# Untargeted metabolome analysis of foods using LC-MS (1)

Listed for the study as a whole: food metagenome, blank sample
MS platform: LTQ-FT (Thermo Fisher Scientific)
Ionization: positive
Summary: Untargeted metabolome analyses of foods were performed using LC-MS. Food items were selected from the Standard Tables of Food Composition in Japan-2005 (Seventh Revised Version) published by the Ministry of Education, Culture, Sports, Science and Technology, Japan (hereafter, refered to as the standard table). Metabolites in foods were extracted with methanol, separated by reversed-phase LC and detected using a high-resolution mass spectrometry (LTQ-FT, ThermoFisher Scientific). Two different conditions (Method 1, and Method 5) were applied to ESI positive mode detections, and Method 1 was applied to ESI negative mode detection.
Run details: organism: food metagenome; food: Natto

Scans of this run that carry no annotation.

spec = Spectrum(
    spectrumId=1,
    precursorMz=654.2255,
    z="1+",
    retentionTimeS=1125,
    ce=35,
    peaks=[
    (636.452,100),
    (487.039,66),
    (342.923,55),
    (504.935,27),
    (610.500,22),
    (637.263,20),
    (635.454,19),
    (644.689,19),
    (411.834,17),
    (507.261,17),
    (413.191,15),
    (484.504,15),
    (249.062,14),
    (591.101,14),
    (516.461,12),
    (517.722,12),
    (455.696,12),
    (265.967,12),
    (545.155,12),
    (645.660,11),
    (426.362,10),
    (289.033,10),
    (503.123,9),
    (335.312,9),
    (498.366,9),
    (473.807,8),
    (624.625,8),
    (276.226,7),
    (441.229,7),
    (593.248,7),
    (350.211,7),
    (619.770,6),
    (254.216,6),
    (491.028,6),
    (508.564,6),
    (438.523,5)
]
)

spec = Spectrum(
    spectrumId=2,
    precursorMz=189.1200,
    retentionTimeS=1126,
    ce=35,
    peaks=[
    (71.969,100),
    (170.964,22),
    (143.027,14),
    (160.873,13),
    (171.963,10),
    (117.988,8)
]
)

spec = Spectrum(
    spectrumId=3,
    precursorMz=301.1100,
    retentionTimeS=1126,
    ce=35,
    peaks=[
    (292.083,100),
    (283.122,29),
    (284.192,17),
    (187.215,14),
    (292.952,14),
    (210.918,12),
    (212.077,8),
    (151.933,6),
    (269.887,6),
    (197.189,6),
    (186.036,5),
    (169.181,4),
    (226.086,4),
    (265.003,3),
    (236.936,3),
    (272.826,3),
    (227.841,3),
    (269.164,3),
    (257.224,3),
    (281.719,3),
    (260.895,3)
]
)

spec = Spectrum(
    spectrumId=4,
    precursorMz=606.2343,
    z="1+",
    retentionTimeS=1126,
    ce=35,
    peaks=[
    (455.198,100),
    (588.370,33),
    (587.365,29),
    (570.500,15),
    (541.431,14),
    (260.256,11),
    (459.430,9),
    (589.329,8),
    (458.377,7),
    (347.246,7),
    (437.126,6),
    (596.789,5),
    (473.129,4),
    (343.276,4),
    (405.389,4),
    (542.549,4),
    (544.539,4),
    (363.306,4),
    (486.270,4),
    (474.430,4),
    (346.226,3),
    (353.702,3),
    (515.867,3),
    (571.467,3),
    (500.480,3)
]
)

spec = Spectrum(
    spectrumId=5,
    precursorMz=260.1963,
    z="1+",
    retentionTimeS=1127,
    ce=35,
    peaks=[
    (243.147,100),
    (129.026,67),
    (146.965,58),
    (242.150,28),
    (84.018,7),
    (225.112,6),
    (130.096,6),
    (197.196,5),
    (250.851,3)
]
)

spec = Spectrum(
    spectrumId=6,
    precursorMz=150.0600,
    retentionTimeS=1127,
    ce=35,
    peaks=[
    (132.918,100),
    (103.940,30)
]
)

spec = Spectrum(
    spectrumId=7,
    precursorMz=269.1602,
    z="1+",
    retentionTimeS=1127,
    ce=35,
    peaks=[
    (251.131,100),
    (223.149,12),
    (109.990,5),
    (155.999,5),
    (137.935,4)
]
)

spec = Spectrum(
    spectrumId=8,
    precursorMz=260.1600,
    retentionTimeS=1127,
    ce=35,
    peaks=[
    (243.213,100),
    (147.080,63),
    (129.038,48),
    (242.152,31),
    (84.026,6),
    (225.150,6),
    (129.985,6),
    (197.220,4)
]
)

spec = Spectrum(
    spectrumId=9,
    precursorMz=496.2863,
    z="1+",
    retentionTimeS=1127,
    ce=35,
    peaks=[
    (478.278,100),
    (267.109,69),
    (284.173,45),
    (341.238,44),
    (249.224,40),
    (450.391,35),
    (266.181,29),
    (248.105,28),
    (479.261,22),
    (156.040,18),
    (213.038,16),
    (461.452,14),
    (460.672,12),
    (397.326,11),
    (407.241,10),
    (234.276,9),
    (221.153,7),
    (315.203,6),
    (184.974,6),
    (304.227,4),
    (487.351,4),
    (245.167,3),
    (270.185,3),
    (220.170,3),
    (426.392,3)
]
)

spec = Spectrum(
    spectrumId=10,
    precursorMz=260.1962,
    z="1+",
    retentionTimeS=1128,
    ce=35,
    peaks=[
    (243.102,100),
    (146.941,85),
    (129.040,45),
    (242.229,36),
    (225.090,10),
    (129.958,8),
    (83.941,6),
    (170.999,5)
]
)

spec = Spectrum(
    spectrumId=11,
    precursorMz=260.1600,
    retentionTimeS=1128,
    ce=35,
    peaks=[
    (243.189,100),
    (146.954,82),
    (129.085,35),
    (242.092,35),
    (225.052,8),
    (170.990,6),
    (130.068,5),
    (250.938,4)
]
)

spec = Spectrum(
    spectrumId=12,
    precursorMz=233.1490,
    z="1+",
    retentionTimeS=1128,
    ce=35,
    peaks=[
    (215.079,100),
    (86.002,18),
    (119.966,4)
]
)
